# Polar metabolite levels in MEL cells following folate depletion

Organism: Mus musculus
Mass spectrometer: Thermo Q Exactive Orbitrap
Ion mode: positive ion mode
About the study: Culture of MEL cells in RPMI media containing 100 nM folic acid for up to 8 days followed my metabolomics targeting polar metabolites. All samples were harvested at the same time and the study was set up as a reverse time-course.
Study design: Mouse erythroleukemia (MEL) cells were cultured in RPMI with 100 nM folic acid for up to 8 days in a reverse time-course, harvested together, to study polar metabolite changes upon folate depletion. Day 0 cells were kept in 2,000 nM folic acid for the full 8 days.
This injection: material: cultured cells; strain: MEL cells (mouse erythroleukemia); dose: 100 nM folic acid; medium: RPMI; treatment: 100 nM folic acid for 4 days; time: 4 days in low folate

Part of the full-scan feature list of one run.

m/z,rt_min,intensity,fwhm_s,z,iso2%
428.036,10.13,8.6e6,13,1,2
339.070,10.19,1.5e7,10,1,2
489.114,10.19,3.4e6,11,1,4
522.136,10.19,8.7e5,11,1,2
348.070,10.19,8.5e5,21,-,-
315.058,10.26,1.9e6,11,1,1
625.114,10.26,9.4e5,14,1,-
608.089,10.30,1.6e7,16,1,6
245.113,10.30,6.9e6,16,1,-
204.087,10.30,5.1e6,16,1,-
147.076,10.30,1.4e6,23,-,-
324.059,10.30,1.2e6,14,1,-
138.055,10.30,9.5e5,14,-,-
615.154,10.34,1.9e6,16,1,5
630.070,10.34,1.4e6,16,1,5
360.150,10.34,8.6e5,31,1,-
490.176,10.36,8.1e5,27,1,6
388.181,10.38,8.5e5,16,1,2
260.053,10.40,3.3e6,10,1,-
365.104,10.45,1.3e6,17,1,-
231.097,10.53,6.1e6,16,1,-
349.054,10.53,2.2e6,12,-,-
146.165,10.57,1.4e6,16,1,-
335.073,10.84,5.0e6,12,1,2
223.075,10.84,1.2e6,14,1,6
243.026,10.95,2.1e6,23,1,-
261.037,10.95,1.6e6,11,1,3
273.037,10.95,1.6e6,16,-,-
212.095,11.07,1.4e7,30,1,5
570.998,11.07,4.8e6,16,1,16
348.070,11.07,2.3e6,17,1,-
508.003,11.09,8.8e7,15,1,3
529.970,11.09,8.6e6,14,1,16
287.063,11.11,7.9e6,14,1,2
428.036,11.11,3.9e6,17,1,3
545.949,11.11,2.3e6,11,1,4
136.062,11.11,2.0e6,21,1,-
586.976,11.11,1.2e6,14,1,-
546.999,11.11,9.6e5,14,1,-
338.341,11.11,8.4e5,65,1,-
584.088,11.18,4.6e6,16,1,5
405.009,11.20,5.5e6,14,1,3
422.035,11.20,3.0e6,13,1,3
195.977,11.22,9.9e5,14,-,-
291.129,11.30,2.2e6,12,1,1
744.082,11.30,1.6e6,16,1,-
191.066,11.30,1.4e6,14,1,-
123.055,11.34,1.8e6,23,1,-
427.095,11.41,3.8e6,12,1,7
261.037,11.41,2.4e6,12,1,2
225.016,11.41,2.3e6,14,1,-
278.063,11.41,2.0e6,13,1,2
243.026,11.41,1.6e6,14,1,-
127.039,11.41,1.2e6,14,1,-
283.018,11.41,1.1e6,14,1,-
431.102,11.43,1.3e6,13,1,8
375.114,11.47,9.2e6,13,1,3
187.000,11.49,9.2e5,16,-,-
242.641,11.53,4.7e6,19,2,-
470.080,11.53,1.5e6,13,1,4
203.150,11.65,4.4e6,21,1,-
467.996,11.80,5.1e6,12,1,3
489.965,11.80,8.5e5,13,1,19
146.165,11.88,1.3e6,16,1,-
407.086,11.88,1.2e6,13,1,3
307.083,11.90,5.6e6,12,2,-
613.158,11.92,3.3e7,14,1,9
616.161,11.92,2.9e6,14,1,9
635.140,11.92,2.1e6,14,1,9
277.103,11.96,1.2e6,12,1,1
263.087,12.03,9.3e5,14,1,-
499.003,12.11,1.1e6,13,1,4
249.071,12.11,8.8e5,14,1,-
523.971,12.13,8.0e5,13,1,9
502.002,12.15,1.7e7,13,1,4
484.975,12.15,1.5e7,13,1,4
506.943,12.15,2.5e6,12,1,17
444.031,12.15,1.2e6,21,1,3
547.971,12.15,1.2e6,13,1,16
341.003,12.19,4.3e6,14,1,3
322.992,12.23,4.4e6,13,1,2
310.008,12.25,9.4e5,14,1,-
238.092,12.31,1.3e6,16,1,-
215.016,12.31,1.2e6,14,1,-
210.061,12.31,9.9e5,12,1,-
189.160,12.42,2.3e6,19,1,-
483.991,12.46,8.7e6,14,1,3
505.960,12.46,9.1e5,14,-,-
161.128,12.77,3.3e6,9,-,-
357.249,12.79,1.2e6,25,1,2
161.128,12.89,5.8e6,14,1,1
144.102,12.89,1.1e6,19,1,-
146.165,12.89,9.9e5,23,1,-
306.075,12.99,2.8e6,14,1,4
523.998,13.13,8.2e6,13,1,3
455.080,13.22,1.9e6,12,1,3
714.725,13.34,1.1e6,30,-,-
714.559,13.34,1.1e6,33,-,-
714.809,13.34,8.7e5,40,-,-
714.642,13.42,1.1e6,40,-,-
144.982,13.64,1.1e6,247,-,-
147.113,13.77,2.6e6,18,1,-
155.127,13.79,4.4e6,18,-,-
246.181,13.79,3.4e6,19,-,-
137.103,13.79,1.0e6,18,-,-
139.123,13.82,1.1e6,60,-,-
175.119,14.34,1.2e8,26,1,-
197.101,14.34,1.2e6,23,-,-
139.123,14.34,1.0e6,7,-,-
185.127,14.36,1.0e7,28,-,-
130.097,14.36,3.2e6,22,1,-
127.098,14.36,2.0e6,22,1,-
176.116,14.36,1.7e6,26,-,-
349.230,14.36,1.2e6,12,1,-
74.096,14.51,4.4e6,85,-,-
118.086,14.80,3.9e6,155,-,-
74.096,14.90,4.7e6,15,-,-
74.096,15.13,4.1e6,6,-,-
152.047,15.23,9.0e5,432,-,-
74.096,15.33,3.9e6,8,-,-
74.096,15.38,3.8e6,6,-,-
74.096,15.43,4.5e6,9,-,-
74.096,15.56,4.0e6,8,-,-
74.096,15.63,3.6e6,6,-,-
74.096,15.71,4.0e6,6,-,-
74.096,15.76,3.9e6,9,-,-
74.096,15.91,3.9e6,14,-,-
74.096,16.03,4.6e6,5,-,-
139.123,16.03,1.1e6,311,-,-
74.096,16.11,4.3e6,5,1,-
74.096,16.16,4.1e6,8,-,-
74.096,16.28,4.1e6,8,-,-
74.096,16.54,4.6e6,8,-,-
74.096,16.74,4.0e6,9,-,-
158.165,16.76,8.7e5,47,-,-
74.096,16.79,4.1e6,5,-,-
74.096,16.84,3.6e6,5,-,-
74.096,16.94,3.8e6,9,-,-
74.096,17.09,4.2e6,6,-,-
118.086,17.24,3.8e6,45,-,-
74.096,17.27,4.1e6,14,-,-
158.165,17.27,1.0e6,66,1,-
152.047,17.27,8.8e5,30,-,-
74.097,17.44,3.3e6,6,-,-
74.096,17.62,3.8e6,6,-,-
152.047,17.64,8.0e5,83,-,-
74.096,17.67,3.9e6,9,-,-
118.086,17.85,3.6e6,62,-,-
74.096,17.87,3.8e6,8,-,-
74.096,17.97,3.4e6,6,-,-
74.096,18.12,4.0e6,12,-,-
128.953,18.60,1.6e6,8,-,-
128.953,18.70,6.6e6,6,-,-
168.946,18.70,1.1e6,8,-,-
74.096,18.75,3.4e6,19,-,-
118.086,18.78,3.0e6,7,-,-
128.948,18.92,9.4e5,10,-,-
74.096,18.97,3.9e6,40,-,-
128.948,18.99,1.3e6,10,-,-
168.946,19.01,4.2e7,11,-,-
128.948,19.04,1.5e6,9,-,-
738.811,19.09,2.6e6,24,-,-
358.892,19.09,2.3e6,24,-,-
314.902,19.09,1.8e6,28,-,-
130.958,19.09,1.5e6,31,-,-
833.784,19.09,1.1e6,18,-,-
447.849,19.09,1.0e6,23,-,-
528.856,19.09,9.1e5,23,-,-
519.838,19.09,8.1e5,22,-,-
381.877,19.09,8.1e5,27,-,-
769.810,19.11,1.2e6,24,-,-
590.856,19.11,1.1e6,26,-,-
853.793,19.11,1.0e6,23,-,-
318.899,19.13,2.2e7,30,-,-
252.928,19.13,5.6e6,27,1,2
358.918,19.13,2.6e6,31,-,-
906.775,19.13,1.9e6,23,1,-
128.948,19.13,1.5e6,7,-,-
707.810,19.13,1.5e6,17,-,-
612.837,19.13,1.4e6,23,-,-
539.847,19.13,1.4e6,14,-,-
694.846,19.13,1.3e6,24,-,-
610.864,19.13,1.3e6,28,-,-
884.793,19.13,1.3e6,24,-,-
844.774,19.13,1.2e6,23,-,-
780.802,19.13,1.2e6,24,-,-
928.757,19.13,1.2e6,21,-,-
758.819,19.13,8.7e5,21,1,-
168.946,19.16,4.4e7,7,1,-
340.881,19.16,3.7e7,28,-,-
380.874,19.16,2.3e7,27,-,-
446.846,19.16,1.9e7,26,-,-
552.810,19.16,9.2e6,24,1,3
508.846,19.16,5.8e6,24,-,-
636.792,19.16,4.4e6,24,1,-
614.810,19.16,4.4e6,24,-,-
658.774,19.16,3.5e6,24,1,6
698.792,19.16,3.4e6,24,1,-
592.802,19.16,3.0e6,24,1,-
720.774,19.16,2.4e6,23,-,-
